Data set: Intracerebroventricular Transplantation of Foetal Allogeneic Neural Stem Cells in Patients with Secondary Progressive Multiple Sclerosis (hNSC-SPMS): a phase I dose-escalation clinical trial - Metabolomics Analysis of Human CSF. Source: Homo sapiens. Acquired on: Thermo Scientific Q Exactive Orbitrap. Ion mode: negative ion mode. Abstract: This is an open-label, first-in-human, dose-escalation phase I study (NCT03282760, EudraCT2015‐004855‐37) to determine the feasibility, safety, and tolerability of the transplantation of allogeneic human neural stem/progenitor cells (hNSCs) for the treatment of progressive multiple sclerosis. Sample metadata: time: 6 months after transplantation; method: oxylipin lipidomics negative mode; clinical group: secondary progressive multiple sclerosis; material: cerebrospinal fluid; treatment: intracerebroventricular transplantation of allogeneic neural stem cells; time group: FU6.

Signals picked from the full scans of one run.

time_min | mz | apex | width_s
0.96 | 142.065 | 2.6e4 | 2
0.96 | 363.881 | 2.5e4 | 11
0.96 | 151.050 | 1.3e5 | 68
0.96 | 207.836 | 5.2e4 | 11
0.96 | 205.839 | 4.8e4 | 11
0.96 | 129.045 | 2.5e4 | 5
0.97 | 154.050 | 3.3e4 | 79
0.97 | 341.908 | 2.7e4 | 28
0.97 | 360.975 | 2.5e4 | 2
0.97 | 108.055 | 2.4e4 | 11
0.97 | 192.917 | 2.1e4 | 3
0.98 | 161.961 | 1.1e5 | 42
0.98 | 145.966 | 5.0e4 | 36
0.98 | 238.120 | 2.2e4 | 7
0.98 | 225.915 | 6.2e4 | 33
0.98 | 189.956 | 5.4e4 | 56
0.98 | 290.940 | 4.5e4 | 34
0.98 | 312.927 | 2.6e4 | 10
0.99 | 585.982 | 3.9e4 | 13
0.99 | 587.979 | 3.5e4 | 13
0.99 | 148.949 | 2.6e4 | 10
0.99 | 189.863 | 2.4e4 | 8
0.99 | 325.888 | 3.5e4 | 15
0.99 | 117.045 | 2.5e4 | 6
1.00 | 293.883 | 4.9e4 | 3
1.00 | 150.988 | 3.2e4 | 4
1.00 | 182.896 | 2.3e4 | 5
1.00 | 319.873 | 2.2e4 | 3
1.01 | 167.019 | 1.6e5 | 4
1.01 | 280.989 | 7.8e4 | 23
1.01 | 291.885 | 7.2e4 | 4
1.01 | 213.025 | 3.9e4 | 4
1.01 | 200.949 | 3.7e4 | 44
1.01 | 411.959 | 3.3e4 | 3
1.02 | 261.942 | 2.7e5 | 37
1.02 | 357.924 | 7.6e4 | 37
1.02 | 335.917 | 6.8e4 | 29
1.02 | 316.948 | 4.7e4 | 27
1.02 | 307.948 | 4.3e4 | 46
1.02 | 379.906 | 3.4e4 | 30
1.02 | 301.914 | 2.6e4 | 2
1.02 | 128.071 | 2.5e4 | 2
1.02 | 311.943 | 2.4e4 | 2
1.02 | 237.099 | 2.3e4 | 17
1.02 | 125.898 | 2.3e4 | 4
1.02 | 267.929 | 8.9e4 | 34
1.02 | 166.923 | 4.5e4 | 32
1.02 | 139.907 | 4.4e4 | 36
1.02 | 197.902 | 2.9e4 | 30
1.02 | 170.943 | 2.4e4 | 2
1.03 | 183.897 | 5.0e4 | 31
1.03 | 660.001 | 3.1e4 | 7
1.03 | 661.998 | 2.4e4 | 10
1.03 | 164.926 | 1.2e5 | 44
1.03 | 245.947 | 1.0e5 | 44
1.03 | 136.893 | 6.0e4 | 15
1.03 | 180.899 | 5.6e4 | 34
1.03 | 156.958 | 3.7e4 | 52
1.03 | 397.889 | 3.6e4 | 74
1.03 | 136.931 | 3.2e4 | 43
1.03 | 141.055 | 2.3e4 | 5
1.03 | 196.072 | 1.9e4 | 3
1.04 | 136.909 | 5.0e4 | 27
1.04 | 139.016 | 2.8e4 | 6
1.05 | 248.960 | 8.9e4 | 38
1.05 | 225.897 | 2.7e4 | 29
1.05 | 200.093 | 2.1e4 | 18
1.06 | 158.081 | 5.9e4 | 6
1.06 | 228.089 | 2.5e4 | 13
1.06 | 181.061 | 2.1e4 | 3
1.07 | 171.027 | 1.1e5 | 151
1.07 | 310.931 | 2.6e4 | 7
1.07 | 132.044 | 2.4e4 | 4
1.07 | 326.904 | 2.1e4 | 6
1.08 | 202.108 | 2.3e4 | 4
1.08 | 274.131 | 2.1e4 | 13
1.08 | 171.946 | 1.9e4 | 4
1.09 | 177.011 | 4.5e4 | 4
1.09 | 287.942 | 3.9e4 | 29
1.09 | 206.951 | 3.4e4 | 3
1.09 | 209.950 | 3.0e4 | 2
1.09 | 361.994 | 2.5e4 | 2
1.09 | 196.971 | 2.2e4 | 6
1.09 | 175.014 | 1.5e5 | 4
1.09 | 229.069 | 1.1e5 | 4
1.09 | 247.014 | 5.3e4 | 4
1.09 | 254.926 | 4.0e4 | 39
1.09 | 383.976 | 3.7e4 | 3
1.09 | 150.055 | 3.2e4 | 94
1.09 | 257.103 | 3.0e4 | 16
1.09 | 237.014 | 3.0e4 | 2
1.09 | 175.988 | 2.6e4 | 2
1.09 | 204.089 | 2.5e4 | 12
1.09 | 219.979 | 2.3e4 | 2
1.09 | 189.863 | 2.2e4 | 7
1.09 | 122.024 | 2.1e4 | 7
1.10 | 185.042 | 1.8e5 | 4
1.10 | 285.065 | 2.2e4 | 6
1.11 | 216.980 | 2.9e4 | 3
1.11 | 241.084 | 2.3e4 | 3
1.11 | 243.085 | 2.3e4 | 3
1.13 | 172.990 | 4.6e4 | 7
1.13 | 181.072 | 2.4e4 | 7
1.14 | 147.055 | 7.3e4 | 69
1.14 | 256.121 | 2.6e4 | 10
1.14 | 137.046 | 2.2e4 | 6
1.14 | 195.088 | 2.2e4 | 8
1.14 | 186.067 | 2.1e4 | 6
1.15 | 242.105 | 2.5e4 | 15
1.15 | 187.014 | 2.4e4 | 8
1.15 | 181.061 | 2.2e4 | 8
1.15 | 260.115 | 2.1e4 | 11
1.15 | 214.073 | 2.3e4 | 7
1.15 | 169.086 | 2.3e4 | 11
1.15 | 169.051 | 2.0e4 | 4
1.16 | 155.950 | 2.1e4 | 4
1.16 | 335.961 | 2.1e4 | 4
1.16 | 226.966 | 2.1e4 | 28
1.16 | 160.087 | 2.0e4 | 7
1.17 | 212.094 | 2.1e4 | 4
1.17 | 244.998 | 4.4e4 | 4
1.17 | 339.920 | 3.7e4 | 61
1.17 | 174.077 | 2.3e4 | 5
1.18 | 136.893 | 4.9e4 | 4
1.18 | 584.139 | 2.4e4 | 19
1.18 | 137.046 | 2.1e4 | 2
1.18 | 447.065 | 2.1e4 | 4
1.18 | 182.896 | 1.9e4 | 5
1.19 | 125.071 | 2.0e5 | 65
1.19 | 186.929 | 5.2e4 | 50
1.19 | 258.136 | 1.9e4 | 6
1.20 | 179.071 | 2.2e4 | 27
1.20 | 254.917 | 2.1e4 | 5
1.21 | 297.901 | 2.8e4 | 27
1.21 | 271.228 | 2.1e4 | 6
1.21 | 326.903 | 2.1e4 | 5
1.21 | 172.097 | 1.9e4 | 5
1.21 | 226.007 | 3.9e4 | 6
1.21 | 286.970 | 2.1e4 | 21
1.21 | 327.922 | 1.9e4 | 4
1.22 | 225.007 | 2.5e5 | 7
1.22 | 227.004 | 2.8e4 | 5
1.22 | 123.945 | 2.4e4 | 27
1.22 | 431.124 | 1.9e4 | 11
1.23 | 297.244 | 2.7e4 | 19
1.23 | 266.151 | 1.9e4 | 6
1.24 | 136.893 | 4.5e4 | 4
1.24 | 164.956 | 6.0e4 | 68
1.24 | 328.904 | 3.7e4 | 78
1.24 | 365.888 | 3.0e4 | 22
1.24 | 241.069 | 1.9e4 | 3
1.25 | 197.042 | 4.2e4 | 12
1.25 | 744.141 | 2.0e4 | 5
1.26 | 137.071 | 2.0e5 | 71
1.26 | 201.113 | 2.2e4 | 16
1.27 | 240.064 | 4.8e4 | 71
1.27 | 176.998 | 2.2e4 | 13
1.28 | 136.893 | 4.2e4 | 2
1.28 | 248.140 | 3.2e4 | 67
1.28 | 170.081 | 2.6e4 | 41
1.28 | 171.946 | 2.1e4 | 3
1.28 | 104.042 | 2.0e4 | 3
1.29 | 118.050 | 5.1e4 | 65
1.29 | 195.113 | 3.7e4 | 75
1.29 | 595.122 | 2.7e4 | 15
1.29 | 160.087 | 2.2e4 | 8
1.29 | 263.152 | 2.1e4 | 31
1.29 | 131.043 | 2.0e4 | 15
1.30 | 303.989 | 3.8e4 | 32
1.30 | 196.885 | 2.0e4 | 7
1.30 | 585.982 | 2.6e4 | 13
1.30 | 238.120 | 2.5e4 | 46
1.30 | 229.144 | 2.4e4 | 12
1.30 | 326.903 | 2.1e4 | 11
1.30 | 181.071 | 2.0e4 | 4
1.31 | 131.070 | 1.1e5 | 41
1.31 | 140.082 | 3.1e4 | 68
1.31 | 172.097 | 2.1e4 | 4
1.32 | 131.035 | 8.9e4 | 4
1.32 | 154.086 | 5.8e4 | 147
1.32 | 149.035 | 2.2e4 | 3
1.32 | 572.112 | 2.0e4 | 3
1.32 | 182.082 | 3.7e4 | 104
1.32 | 310.931 | 3.0e4 | 24
1.32 | 141.055 | 2.0e4 | 8
1.34 | 185.027 | 5.6e4 | 7
1.34 | 192.114 | 4.4e4 | 64
1.34 | 234.125 | 3.8e4 | 67
1.34 | 177.103 | 2.4e4 | 50
1.34 | 196.971 | 2.1e4 | 5
1.34 | 396.891 | 2.0e4 | 16
1.34 | 246.125 | 1.9e4 | 18
1.34 | 102.947 | 5.5e4 | 67
1.34 | 150.982 | 3.7e4 | 48
1.34 | 587.979 | 2.6e4 | 14
1.34 | 198.936 | 2.4e4 | 24
1.34 | 213.113 | 2.4e4 | 10
1.34 | 596.010 | 2.3e4 | 14
1.34 | 187.941 | 2.1e4 | 32
1.34 | 221.129 | 1.9e4 | 16
1.35 | 136.893 | 4.1e4 | 4
1.35 | 237.136 | 2.0e4 | 13
1.36 | 196.894 | 3.5e4 | 82
1.36 | 233.947 | 3.3e4 | 65
1.36 | 260.916 | 2.4e4 | 34
1.36 | 281.950 | 2.3e4 | 16
1.36 | 125.891 | 2.0e4 | 2
1.36 | 237.099 | 1.9e4 | 3
1.37 | 163.087 | 7.6e4 | 69
1.37 | 207.113 | 3.5e4 | 74
1.37 | 184.097 | 3.3e4 | 51
1.37 | 255.135 | 3.2e4 | 66
1.37 | 112.998 | 3.0e4 | 91
1.37 | 199.108 | 2.3e4 | 19
1.38 | 178.977 | 1.6e5 | 62
1.38 | 190.928 | 1.4e5 | 66
1.38 | 139.087 | 2.7e4 | 80
1.38 | 218.104 | 1.9e4 | 7
1.38 | 329.901 | 4.3e4 | 73
1.38 | 188.949 | 3.9e4 | 76
1.38 | 257.914 | 2.3e4 | 15
1.38 | 154.995 | 1.9e4 | 12
1.39 | 152.978 | 6.0e4 | 69
1.39 | 144.958 | 4.2e4 | 65
1.39 | 216.124 | 3.4e4 | 144
1.39 | 307.856 | 2.8e4 | 21
1.39 | 231.967 | 2.1e4 | 24
1.40 | 114.935 | 4.2e4 | 57
1.40 | 189.007 | 3.7e4 | 28
1.40 | 209.129 | 3.1e4 | 43
1.40 | 180.912 | 2.0e4 | 8
1.40 | 125.899 | 1.9e4 | 5
1.40 | 156.077 | 1.9e4 | 3
1.40 | 249.978 | 2.8e4 | 18
1.41 | 235.926 | 1.3e5 | 68
1.41 | 206.972 | 4.3e4 | 48
1.41 | 169.086 | 2.1e4 | 6
1.41 | 645.131 | 1.9e4 | 6
1.42 | 140.071 | 1.2e5 | 94
1.42 | 157.097 | 3.8e4 | 143
1.42 | 225.124 | 3.2e4 | 62
1.42 | 132.066 | 2.7e4 | 37
1.42 | 180.923 | 2.7e4 | 24
1.42 | 131.035 | 8.8e4 | 8
1.42 | 181.897 | 3.3e4 | 61
1.43 | 267.072 | 2.0e4 | 7
1.44 | 205.098 | 2.8e4 | 59
1.44 | 152.904 | 2.4e4 | 34
1.44 | 138.074 | 1.9e4 | 4
1.44 | 153.102 | 7.3e4 | 75
1.44 | 108.044 | 6.5e4 | 71
1.44 | 183.113 | 5.6e4 | 71
1.44 | 447.064 | 2.2e4 | 37
1.44 | 237.124 | 2.2e4 | 6
1.45 | 241.119 | 3.7e4 | 62
1.45 | 156.998 | 2.2e4 | 17
1.45 | 213.113 | 2.1e4 | 5
1.46 | 236.140 | 4.3e4 | 67
1.46 | 173.071 | 2.1e4 | 13
1.46 | 155.070 | 2.1e4 | 6
1.46 | 551.148 | 2.2e4 | 27
1.48 | 329.953 | 1.1e5 | 6
1.48 | 302.922 | 2.6e4 | 4
1.48 | 204.966 | 2.1e4 | 31
1.49 | 126.055 | 1.5e5 | 76
1.49 | 155.082 | 1.3e5 | 69
1.49 | 170.093 | 4.5e4 | 61
1.49 | 355.969 | 3.6e4 | 7
1.49 | 128.071 | 3.1e4 | 73
1.49 | 313.951 | 2.4e4 | 3
1.50 | 127.087 | 2.0e5 | 65
1.50 | 311.943 | 1.3e5 | 6
1.50 | 357.948 | 7.0e4 | 6
1.50 | 301.000 | 5.0e4 | 6
1.50 | 479.970 | 4.5e4 | 4
1.50 | 403.972 | 3.7e4 | 6
1.50 | 328.995 | 3.5e4 | 5
1.50 | 283.948 | 2.9e4 | 6
1.50 | 211.108 | 2.7e4 | 61
1.50 | 284.956 | 2.7e4 | 5
1.50 | 347.920 | 2.3e4 | 4
1.50 | 391.073 | 2.1e4 | 17
1.50 | 214.025 | 2.0e4 | 4
1.50 | 213.025 | 2.1e5 | 5
1.50 | 411.959 | 1.4e5 | 6
1.50 | 167.019 | 1.2e5 | 6
1.50 | 181.098 | 7.5e4 | 70
1.50 | 255.953 | 3.5e4 | 6
1.50 | 156.077 | 2.5e4 | 4
1.50 | 150.012 | 2.4e4 | 22
1.51 | 312.951 | 1.5e5 | 6
1.51 | 315.949 | 6.9e4 | 6
1.51 | 302.996 | 5.2e4 | 6
1.51 | 301.914 | 3.8e4 | 7
1.51 | 275.001 | 2.1e4 | 3
1.51 | 215.128 | 1.9e4 | 4
1.52 | 160.892 | 7.3e4 | 149
1.52 | 198.088 | 4.1e4 | 64
1.52 | 146.024 | 3.2e4 | 9
1.52 | 152.071 | 3.0e4 | 67
1.52 | 155.892 | 2.6e4 | 37
1.52 | 172.097 | 2.6e4 | 20
1.52 | 271.228 | 2.1e4 | 8
1.52 | 396.891 | 2.0e4 | 4
1.52 | 150.988 | 2.0e4 | 3
1.52 | 193.098 | 4.1e4 | 64
1.52 | 136.893 | 3.8e4 | 8
1.52 | 291.884 | 2.9e4 | 14
1.52 | 239.140 | 2.1e4 | 19
1.52 | 257.176 | 2.0e4 | 12
1.53 | 595.122 | 2.2e4 | 10
1.53 | 141.055 | 2.0e4 | 8
1.54 | 229.144 | 2.1e4 | 12
1.54 | 213.113 | 1.9e4 | 5
1.54 | 222.124 | 4.7e4 | 66
1.54 | 156.066 | 3.3e4 | 63
1.55 | 175.087 | 2.5e4 | 61
1.55 | 258.916 | 2.2e4 | 29
1.56 | 146.081 | 4.0e4 | 54
1.56 | 146.938 | 1.6e5 | 67
1.56 | 281.950 | 2.2e4 | 35
1.57 | 232.109 | 3.4e4 | 58
1.57 | 212.104 | 3.1e4 | 58
1.57 | 198.936 | 2.4e4 | 21
1.58 | 179.082 | 6.7e4 | 63
1.58 | 323.884 | 2.1e4 | 7
1.58 | 183.077 | 6.7e4 | 65
1.58 | 197.093 | 5.3e4 | 65
1.58 | 260.115 | 2.3e4 | 10
1.58 | 365.888 | 1.9e4 | 9
1.59 | 152.082 | 4.0e4 | 68
1.59 | 141.029 | 2.6e4 | 37
1.59 | 297.901 | 2.4e4 | 21
1.59 | 200.082 | 2.4e4 | 27
1.59 | 266.151 | 2.2e4 | 25
1.59 | 226.119 | 1.9e4 | 4
1.60 | 124.039 | 6.4e4 | 66
1.60 | 158.892 | 4.3e4 | 76
1.60 | 191.082 | 3.9e4 | 61
1.60 | 204.077 | 3.2e4 | 63
1.60 | 209.104 | 3.0e4 | 59
1.60 | 196.885 | 1.9e4 | 5
1.60 | 145.930 | 4.1e4 | 64
1.60 | 237.099 | 2.5e4 | 30
1.60 | 195.088 | 2.5e4 | 33
1.60 | 184.108 | 2.1e4 | 4
1.60 | 271.228 | 2.0e4 | 3
1.61 | 169.097 | 7.1e4 | 73
1.61 | 151.087 | 5.6e4 | 68
1.61 | 151.070 | 2.5e4 | 58
1.61 | 155.902 | 2.2e4 | 24
1.62 | 210.124 | 3.3e4 | 64
1.62 | 223.109 | 2.7e4 | 43
1.62 | 181.061 | 2.4e4 | 33
1.62 | 595.121 | 2.2e4 | 4
1.62 | 212.093 | 2.0e4 | 2
1.62 | 202.964 | 1.9e4 | 2
1.62 | 309.857 | 2.3e4 | 19
1.62 | 156.998 | 2.0e4 | 3
1.63 | 149.071 | 1.5e5 | 68
1.64 | 116.034 | 2.5e4 | 35
1.64 | 171.077 | 3.7e4 | 59
1.65 | 187.006 | 3.5e4 | 11
1.65 | 180.912 | 2.1e4 | 4
1.66 | 138.055 | 1.2e5 | 65
1.66 | 153.066 | 9.3e4 | 67
1.66 | 179.936 | 7.3e4 | 58
1.66 | 196.109 | 6.2e4 | 63
1.66 | 168.113 | 5.2e4 | 63
1.66 | 585.982 | 2.0e4 | 6
1.66 | 194.093 | 1.2e5 | 61
1.66 | 137.046 | 2.5e4 | 29
1.66 | 256.130 | 2.2e4 | 35
1.66 | 154.995 | 1.9e4 | 3
1.67 | 165.066 | 9.2e4 | 67
1.67 | 157.061 | 4.1e4 | 66
1.67 | 143.082 | 3.8e4 | 54
1.67 | 122.024 | 2.6e4 | 34
1.67 | 163.050 | 2.5e4 | 25
1.67 | 202.964 | 2.1e4 | 3
1.67 | 277.131 | 1.9e4 | 8
1.68 | 143.045 | 9.3e4 | 72
1.68 | 208.109 | 7.9e4 | 63
1.68 | 129.066 | 4.0e4 | 56
1.68 | 183.912 | 3.5e4 | 41
1.68 | 251.115 | 2.6e4 | 26
1.68 | 181.072 | 2.2e4 | 21
1.69 | 167.082 | 9.7e4 | 65
1.69 | 206.093 | 9.0e4 | 64
1.69 | 257.914 | 2.5e4 | 24
1.69 | 263.115 | 2.3e4 | 11
1.69 | 201.088 | 2.2e4 | 6
1.69 | 167.045 | 1.9e4 | 5
1.70 | 247.120 | 5.4e4 | 61
1.70 | 246.100 | 2.0e4 | 8
1.70 | 246.125 | 2.0e4 | 13
1.70 | 195.077 | 3.5e4 | 61
1.70 | 127.869 | 2.7e4 | 16
1.70 | 260.115 | 2.7e4 | 16
1.70 | 307.856 | 2.7e4 | 19
